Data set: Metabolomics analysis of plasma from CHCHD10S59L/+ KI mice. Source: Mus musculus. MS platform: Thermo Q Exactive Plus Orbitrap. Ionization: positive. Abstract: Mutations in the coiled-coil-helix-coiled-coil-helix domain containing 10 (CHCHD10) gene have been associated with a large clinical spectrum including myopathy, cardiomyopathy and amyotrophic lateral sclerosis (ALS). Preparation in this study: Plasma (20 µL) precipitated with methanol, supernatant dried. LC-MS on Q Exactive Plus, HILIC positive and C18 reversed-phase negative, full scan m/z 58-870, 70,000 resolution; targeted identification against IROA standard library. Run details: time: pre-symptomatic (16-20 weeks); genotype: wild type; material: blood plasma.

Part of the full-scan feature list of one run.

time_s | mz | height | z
83 | 245.191 | 9.8e5 | -
83 | 797.581 | 9.1e5 | -
83 | 200.129 | 8.7e5 | -
83 | 790.573 | 7.8e5 | -
83 | 407.210 | 7.3e5 | -
83 | 256.155 | 7.0e5 | -
83 | 369.239 | 6.9e5 | -
83 | 319.203 | 6.6e5 | -
83 | 305.223 | 6.5e5 | -
83 | 108.081 | 6.5e5 | -
83 | 557.079 | 6.0e5 | -
83 | 336.229 | 4.7e5 | -
84 | 322.202 | 2.2e6 | -
84 | 276.197 | 1.9e6 | -
84 | 223.053 | 1.7e6 | -
84 | 205.042 | 9.0e5 | -
84 | 277.181 | 8.7e5 | -
84 | 363.266 | 8.2e5 | -
84 | 385.271 | 8.0e5 | -
84 | 273.205 | 7.4e5 | -
84 | 250.217 | 6.3e5 | -
84 | 294.207 | 3.4e6 | 1
84 | 227.176 | 1.0e6 | -
84 | 804.589 | 9.7e5 | -
84 | 398.275 | 8.0e5 | -
84 | 225.050 | 7.2e5 | -
84 | 402.151 | 6.3e5 | -
84 | 383.303 | 6.2e5 | -
84 | 630.131 | 6.0e5 | -
84 | 696.015 | 5.4e5 | -
84 | 280.192 | 5.3e5 | -
84 | 110.097 | 1.6e6 | -
84 | 127.076 | 1.3e6 | -
84 | 310.202 | 8.6e5 | -
84 | 343.260 | 1.8e6 | -
84 | 464.350 | 1.0e6 | -
84 | 299.234 | 9.0e5 | -
84 | 468.381 | 6.6e5 | -
84 | 802.529 | 6.2e5 | -
84 | 831.573 | 5.9e5 | -
84 | 450.298 | 5.6e5 | -
84 | 69.071 | 4.9e5 | -
84 | 185.118 | 4.6e5 | -
85 | 139.076 | 3.3e6 | 1
85 | 333.216 | 1.5e6 | 1
85 | 813.527 | 1.4e6 | 1
85 | 829.557 | 8.0e5 | -
85 | 292.192 | 7.0e5 | -
85 | 383.255 | 6.1e5 | -
85 | 323.207 | 7.2e5 | -
85 | 801.527 | 8.8e5 | -
85 | 283.130 | 8.3e5 | -
85 | 331.130 | 5.4e5 | -
85 | 787.511 | 4.7e5 | -
86 | 128.107 | 2.5e6 | -
86 | 144.102 | 1.8e6 | -
86 | 815.541 | 1.2e6 | 1
86 | 138.092 | 1.1e6 | -
86 | 221.111 | 1.0e6 | -
86 | 247.108 | 9.3e5 | -
86 | 315.192 | 8.8e5 | -
86 | 238.064 | 7.9e5 | -
86 | 532.332 | 7.5e5 | -
86 | 773.531 | 5.3e5 | 1
86 | 233.186 | 2.6e6 | -
86 | 157.106 | 1.4e6 | -
86 | 118.087 | 2.9e6 | -
86 | 142.087 | 1.4e6 | -
86 | 454.365 | 1.3e6 | 1
86 | 182.986 | 5.2e5 | -
86 | 349.177 | 4.6e5 | -
87 | 144.110 | 6.1e5 | -
87 | 775.510 | 5.8e5 | 1
87 | 519.490 | 5.1e5 | 1
87 | 125.060 | 1.1e6 | -
87 | 295.203 | 9.0e5 | 1
87 | 349.211 | 8.0e5 | -
87 | 186.113 | 1.5e6 | -
87 | 361.211 | 9.6e5 | -
87 | 207.058 | 4.6e5 | -
87 | 142.087 | 1.8e6 | -
87 | 136.112 | 7.0e5 | -
87 | 86.097 | 5.5e5 | -
88 | 494.360 | 5.9e5 | 1
89 | 305.223 | 8.6e5 | 1
89 | 205.042 | 1.2e6 | -
89 | 265.165 | 8.0e5 | -
89 | 254.059 | 6.5e5 | -
89 | 222.069 | 2.3e6 | 1
89 | 306.207 | 2.1e6 | 1
90 | 363.227 | 1.7e6 | 1
90 | 297.145 | 7.7e5 | -
90 | 289.181 | 7.6e5 | -
90 | 261.124 | 6.4e5 | -
90 | 208.098 | 5.9e5 | -
90 | 226.081 | 4.8e5 | -
90 | 194.082 | 2.5e6 | 1
90 | 120.081 | 1.3e6 | -
90 | 233.093 | 5.3e5 | -
90 | 158.154 | 5.2e5 | -
91 | 114.092 | 3.4e6 | 1
91 | 347.125 | 1.8e6 | -
91 | 76.040 | 1.1e6 | -
91 | 379.216 | 7.4e5 | 1
91 | 301.213 | 2.1e6 | -
91 | 139.123 | 4.8e5 | -
92 | 370.308 | 2.9e6 | 1
93 | 251.103 | 1.3e6 | -
93 | 196.061 | 1.1e6 | -
93 | 146.118 | 1.1e6 | -
93 | 169.978 | 1.3e6 | -
93 | 326.379 | 1.2e6 | -
93 | 113.964 | 8.1e5 | -
93 | 154.991 | 5.2e5 | -
93 | 195.077 | 5.2e5 | -
93 | 233.983 | 5.0e5 | -
93 | 130.967 | 4.8e5 | -
94 | 356.292 | 1.4e6 | -
94 | 128.951 | 8.2e5 | -
95 | 242.100 | 1.0e6 | -
95 | 222.122 | 5.6e5 | -
95 | 160.097 | 2.4e6 | -
95 | 232.155 | 7.6e5 | -
95 | 90.056 | 6.9e5 | -
95 | 181.061 | 4.7e5 | -
95 | 260.150 | 1.3e6 | 1
95 | 384.287 | 8.2e5 | -
96 | 372.287 | 9.0e5 | 1
96 | 156.139 | 5.4e5 | -
96 | 402.298 | 5.5e5 | -
96 | 201.160 | 3.3e6 | 1
96 | 135.081 | 2.1e6 | 1
96 | 224.084 | 1.1e6 | -
96 | 240.160 | 8.5e5 | -
96 | 247.166 | 7.4e5 | -
96 | 299.234 | 5.0e5 | -
97 | 313.213 | 2.0e6 | 1
97 | 337.213 | 1.6e6 | -
97 | 386.303 | 1.3e6 | 1
97 | 292.191 | 9.1e5 | -
97 | 225.160 | 8.6e5 | -
97 | 215.176 | 7.9e5 | -
97 | 283.202 | 7.6e5 | -
97 | 267.135 | 6.9e5 | -
97 | 83.050 | 6.2e5 | -
97 | 492.345 | 5.3e5 | -
97 | 436.282 | 5.2e5 | -
97 | 131.090 | 5.1e5 | -
97 | 339.248 | 5.0e5 | -
97 | 341.208 | 4.6e5 | -
97 | 167.071 | 2.4e6 | 1
97 | 329.244 | 2.0e6 | 1
97 | 184.134 | 1.8e6 | 1
97 | 166.087 | 1.1e6 | -
97 | 311.198 | 1.0e6 | 1
97 | 239.140 | 1.0e6 | -
97 | 301.177 | 9.8e5 | -
97 | 225.113 | 9.7e5 | -
97 | 207.102 | 9.3e5 | -
97 | 151.116 | 8.3e5 | -
97 | 189.091 | 6.6e5 | -
97 | 247.108 | 6.6e5 | -
97 | 251.150 | 6.0e5 | -
97 | 255.171 | 5.8e5 | -
97 | 269.187 | 5.3e5 | -
97 | 468.345 | 5.1e5 | -
97 | 359.255 | 5.0e5 | -
97 | 450.298 | 4.9e5 | -
97 | 185.081 | 4.9e5 | -
97 | 258.134 | 4.7e5 | -
97 | 335.197 | 2.6e6 | 1
97 | 224.129 | 1.8e6 | 1
97 | 343.224 | 1.0e6 | 1
97 | 161.096 | 9.5e5 | -
97 | 240.124 | 8.6e5 | -
97 | 120.045 | 8.4e5 | -
97 | 174.055 | 7.8e5 | -
97 | 136.076 | 7.4e5 | -
97 | 267.098 | 5.9e5 | -
97 | 340.213 | 5.4e5 | -
97 | 224.092 | 4.8e5 | -
97 | 219.077 | 4.6e5 | -
97 | 251.078 | 2.7e6 | 1
97 | 127.051 | 1.8e6 | -
97 | 184.047 | 1.0e6 | -
97 | 254.103 | 7.4e5 | -
97 | 179.107 | 7.2e5 | -
97 | 182.082 | 6.8e5 | -
97 | 200.092 | 5.5e5 | -
97 | 225.088 | 4.7e5 | -
98 | 86.061 | 1.2e6 | -
98 | 175.087 | 7.8e5 | -
98 | 309.182 | 7.1e5 | -
98 | 332.135 | 5.0e5 | -
98 | 479.369 | 4.7e5 | -
98 | 170.082 | 1.3e6 | -
98 | 321.218 | 1.1e6 | 1
98 | 149.101 | 7.2e5 | -
98 | 353.208 | 5.4e5 | -
98 | 198.113 | 4.9e5 | -
98 | 136.062 | 8.2e5 | -
98 | 252.160 | 5.1e5 | -
99 | 246.081 | 4.9e5 | -
99 | 351.193 | 9.2e5 | -
99 | 151.006 | 1.9e6 | -
99 | 133.050 | 6.8e5 | -
99 | 177.092 | 5.8e5 | -
99 | 422.155 | 5.3e5 | -
100 | 96.009 | 9.9e5 | -
100 | 287.161 | 5.3e5 | -
100 | 210.113 | 2.9e6 | -
100 | 218.139 | 2.8e6 | 1
100 | 298.098 | 1.1e6 | -
100 | 192.069 | 1.0e6 | -
100 | 175.076 | 9.7e5 | -
100 | 129.066 | 1.5e6 | -
100 | 149.097 | 1.0e6 | -
100 | 130.050 | 5.7e5 | -
100 | 120.012 | 5.4e5 | -
100 | 199.144 | 4.8e5 | -
100 | 104.071 | 4.6e5 | -
101 | 165.091 | 7.6e5 | -
101 | 193.086 | 6.4e5 | -
101 | 211.097 | 6.2e5 | -
101 | 223.027 | 6.1e5 | -
101 | 208.065 | 7.4e5 | -
101 | 147.081 | 7.2e5 | -
101 | 147.077 | 6.3e5 | -
101 | 194.049 | 5.9e5 | -
101 | 102.056 | 4.7e5 | -
101 | 355.224 | 2.5e6 | 1
101 | 204.124 | 1.9e6 | 1
101 | 263.122 | 6.8e5 | 1
102 | 76.040 | 1.7e6 | -
102 | 114.056 | 1.5e6 | -
102 | 246.134 | 1.3e6 | 1
102 | 199.181 | 8.6e5 | -
102 | 121.065 | 6.6e5 | -
102 | 132.066 | 6.4e5 | -
102 | 225.124 | 5.6e5 | -
102 | 226.108 | 4.8e5 | -
103 | 151.076 | 3.2e6 | -
103 | 259.109 | 1.9e6 | 1
103 | 138.092 | 7.8e5 | -
103 | 105.071 | 1.7e6 | -
104 | 187.145 | 1.7e6 | 1
104 | 140.107 | 5.4e5 | -
104 | 123.081 | 3.4e6 | -
104 | 216.124 | 5.0e5 | -
105 | 142.087 | 8.8e5 | -
105 | 116.046 | 2.7e6 | -
105 | 151.097 | 1.1e6 | -
105 | 480.279 | 4.8e5 | 1
106 | 273.182 | 5.5e5 | -
106 | 157.086 | 1.7e6 | 1
107 | 150.128 | 5.3e5 | -
107 | 273.145 | 1.3e6 | -
107 | 279.135 | 4.9e5 | -
107 | 285.084 | 5.4e5 | -
108 | 144.066 | 2.8e6 | 1
108 | 266.114 | 6.5e5 | -
108 | 162.076 | 3.0e6 | 1
108 | 126.055 | 1.0e6 | -
109 | 759.516 | 5.5e5 | 1
109 | 137.060 | 4.9e5 | -
110 | 240.079 | 2.8e6 | 1
111 | 72.045 | 6.5e5 | -
111 | 73.041 | 6.6e5 | -
111 | 286.177 | 9.2e5 | 1
112 | 62.038 | 6.0e5 | -
113 | 89.060 | 4.6e5 | -
113 | 220.097 | 1.8e6 | -
113 | 320.138 | 8.4e5 | 1
113 | 304.301 | 8.0e5 | 1
113 | 230.139 | 5.8e5 | -
113 | 87.056 | 4.6e5 | -
113 | 130.062 | 1.2e6 | 1
114 | 62.044 | 1.1e6 | -
114 | 62.038 | 7.2e5 | -
114 | 104.108 | 9.0e5 | -
115 | 173.067 | 2.0e6 | -
115 | 417.259 | 6.5e5 | 1
116 | 259.166 | 1.6e6 | 1
116 | 102.067 | 8.1e5 | -
116 | 415.243 | 9.0e5 | 1
116 | 172.097 | 2.5e6 | 1
117 | 377.227 | 1.1e6 | 1
117 | 285.048 | 1.2e6 | -
117 | 503.053 | 8.1e5 | -
117 | 287.045 | 7.2e5 | -
117 | 403.243 | 4.9e5 | 1
118 | 340.048 | 3.1e6 | -
118 | 446.055 | 3.1e6 | -
118 | 444.058 | 2.8e6 | -
118 | 713.070 | 2.2e6 | 1
118 | 448.052 | 2.1e6 | -
118 | 499.059 | 2.0e6 | -
118 | 336.054 | 2.0e6 | -
118 | 711.073 | 1.8e6 | -
118 | 177.044 | 1.6e6 | -
118 | 497.062 | 1.5e6 | -
118 | 501.056 | 1.5e6 | -
118 | 179.041 | 1.5e6 | -
118 | 342.045 | 1.3e6 | -
118 | 442.061 | 1.1e6 | -
118 | 391.055 | 1.1e6 | -
118 | 393.052 | 1.0e6 | -
118 | 709.076 | 9.9e5 | 1
118 | 717.064 | 9.6e5 | -
118 | 450.049 | 7.6e5 | -
118 | 283.051 | 7.6e5 | -
118 | 181.038 | 6.2e5 | -
118 | 395.049 | 5.8e5 | -
118 | 495.064 | 5.7e5 | -
118 | 389.058 | 4.7e5 | -
118 | 378.165 | 1.3e6 | 1
118 | 413.227 | 6.2e5 | 1
118 | 344.215 | 1.5e6 | 1
118 | 220.089 | 8.8e5 | -
119 | 391.206 | 7.7e5 | 1
119 | 136.015 | 7.5e5 | -
119 | 417.222 | 2.0e6 | 1
119 | 432.241 | 1.2e6 | -
120 | 141.041 | 1.4e6 | -
120 | 145.050 | 8.4e5 | -
120 | 170.033 | 4.7e5 | -
120 | 210.063 | 9.1e5 | -
121 | 471.269 | 1.5e6 | -
121 | 184.047 | 1.0e6 | -
121 | 85.029 | 9.7e5 | -
121 | 464.284 | 8.6e5 | 1
121 | 97.029 | 7.0e5 | -
121 | 212.113 | 6.6e5 | -
121 | 245.078 | 3.1e6 | 1
121 | 121.029 | 1.1e6 | -
122 | 209.056 | 3.2e6 | -
122 | 253.094 | 1.6e6 | -
122 | 204.087 | 1.5e6 | -
122 | 186.077 | 1.3e6 | 1
122 | 270.120 | 1.2e6 | -
122 | 118.066 | 1.2e6 | -
122 | 204.124 | 9.3e5 | -
122 | 179.046 | 7.4e5 | -
122 | 171.127 | 7.1e5 | -
122 | 127.039 | 5.9e5 | -
122 | 194.068 | 5.2e5 | -
122 | 136.015 | 2.9e6 | 1
122 | 236.092 | 1.5e6 | 1
122 | 133.050 | 1.2e6 | -
122 | 198.132 | 1.2e6 | -
122 | 431.099 | 8.1e5 | 1
122 | 219.037 | 6.5e5 | -
122 | 255.098 | 6.1e5 | -
122 | 332.098 | 5.2e5 | -
122 | 231.171 | 1.1e6 | -
122 | 330.142 | 7.0e5 | -
122 | 186.113 | 5.7e5 | -
123 | 137.097 | 3.4e6 | 1
123 | 119.086 | 1.7e6 | -
123 | 216.087 | 1.4e6 | -
123 | 215.153 | 1.0e6 | -
123 | 194.118 | 7.6e5 | -
123 | 110.035 | 7.1e5 | -
123 | 152.107 | 6.4e5 | -
123 | 245.150 | 6.2e5 | -
123 | 227.103 | 6.1e5 | -
123 | 531.311 | 5.6e5 | 1
123 | 357.240 | 5.1e5 | -
123 | 180.102 | 2.1e6 | 1
123 | 325.250 | 2.0e6 | 1
123 | 306.122 | 1.8e6 | 1
123 | 296.259 | 1.2e6 | 1
123 | 104.108 | 1.2e6 | -
123 | 188.129 | 1.0e6 | -
123 | 240.171 | 6.2e5 | -
123 | 311.234 | 5.4e5 | -
123 | 280.264 | 5.3e5 | -
123 | 111.081 | 5.2e5 | -
123 | 155.107 | 2.3e6 | -
123 | 339.229 | 1.5e6 | 1
123 | 126.128 | 1.3e6 | -
123 | 172.147 | 9.9e5 | -
123 | 287.078 | 9.6e5 | -
123 | 438.298 | 6.8e5 | -
123 | 321.218 | 5.5e5 | -
123 | 177.092 | 2.0e6 | 1
123 | 221.035 | 1.6e6 | -
123 | 304.105 | 1.1e6 | -
123 | 432.124 | 1.0e6 | 1
124 | 199.181 | 3.5e6 | 1
124 | 259.130 | 3.1e6 | 1
124 | 136.113 | 2.3e6 | 1
124 | 212.129 | 1.7e6 | 1
124 | 336.229 | 1.5e6 | 1
124 | 272.161 | 1.3e6 | 1
124 | 516.364 | 8.8e5 | 1
124 | 367.272 | 2.4e6 | 1
124 | 254.095 | 1.2e6 | -
124 | 323.234 | 7.6e5 | 1
124 | 67.055 | 4.8e5 | -
